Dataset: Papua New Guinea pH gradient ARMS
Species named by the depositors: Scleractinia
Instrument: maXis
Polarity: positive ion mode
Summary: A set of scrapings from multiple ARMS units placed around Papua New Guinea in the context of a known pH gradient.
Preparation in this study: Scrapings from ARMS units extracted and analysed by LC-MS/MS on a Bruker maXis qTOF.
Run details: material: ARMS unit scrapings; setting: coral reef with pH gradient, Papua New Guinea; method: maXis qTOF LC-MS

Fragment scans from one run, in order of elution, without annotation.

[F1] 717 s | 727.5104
688.5023	41
687.5063	125
686.4970	500
686.4260	27
685.6334	40
685.4940	1000
666.2272	23
662.6689	27
660.6524	24
658.6611	32
642.5267	34
570.9449	23
489.9384	24
226.9673	46

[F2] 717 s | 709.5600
644.6541	370
643.4621	390
642.6315	466
642.5620	384
639.5251	370
383.0854	384
368.0894	466
330.0952	438
310.9415	397
276.9587	397
243.9616	384
226.9674	1000
158.9871	459
150.1344	452

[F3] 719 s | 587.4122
556.4592	529
555.5104	264
555.4487	731
546.2006	269
519.3779	301
443.3008	606
404.9649	259
362.9845	269
361.1780	264
336.9641	347
226.9765	1000
200.9755	694
195.1160	301
135.0139	337

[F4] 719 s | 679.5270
679.5333	217
677.5400	190
613.5662	186
541.0172	186
447.9435	236
408.1151	194
386.9890	388
357.2361	213
338.9749	232
333.3152	186
256.9946	190
226.9776	817
200.9750	1000
158.9840	194

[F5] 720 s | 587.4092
556.5161	243
555.4713	1000
554.3911	220
479.1913	212
476.4764	235
472.9941	212
385.2313	220
364.3299	200
353.3247	208
336.9819	345
265.9962	200
226.9855	823
225.1243	224
200.9805	463

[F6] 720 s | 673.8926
614.6660	201
401.9976	225
362.9818	345
336.9776	529
303.0234	188
268.9768	198
266.0020	1000
255.2455	191
242.9606	205
226.9862	874
200.9832	758
198.9842	188
158.9855	348
130.0054	420

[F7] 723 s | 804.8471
801.7184	161
702.9993	373
634.9959	159
566.9828	166
498.9899	208
488.9707	174
430.9946	216
362.9933	285
294.9795	201
278.1978	168
242.9685	177
227.9936	263
226.9921	1000
158.9886	280

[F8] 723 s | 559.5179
557.5725	233
517.5970	280
493.3376	208
366.9518	178
363.0655	203
357.1996	165
352.9465	225
346.9074	258
284.9611	229
226.9881	1000
218.9592	199
200.9979	186
158.9873	174
137.0806	233

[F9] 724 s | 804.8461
801.6669	97
702.9383	121
635.2339	97
634.9434	121
566.9532	128
498.9586	157
487.0423	112
430.9582	431
363.9709	118
362.9677	203
265.9887	138
258.1668	106
227.9736	136
226.9744	1000

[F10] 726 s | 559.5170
557.4120	325
557.2400	466
545.5240	294
434.9170	350
431.2627	313
294.9494	307
282.0737	307
237.0863	337
226.9637	1000
218.9252	282
216.9250	614
197.9738	399
159.9672	301
158.9708	749

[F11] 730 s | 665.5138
665.5087	1000
662.6112	114
430.9144	98
403.2332	89
383.2491	177
362.9253	294
361.2757	119
352.8907	128
339.2960	107
334.1196	110
294.9400	120
235.1358	95
226.9517	801
158.9614	208

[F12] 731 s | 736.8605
702.8661	287
670.6080	188
669.5570	183
666.5157	629
665.5216	604
634.8815	177
566.8923	229
498.9077	167
431.9124	172
430.9164	308
362.9283	765
242.9222	161
226.9497	1000
158.9622	532
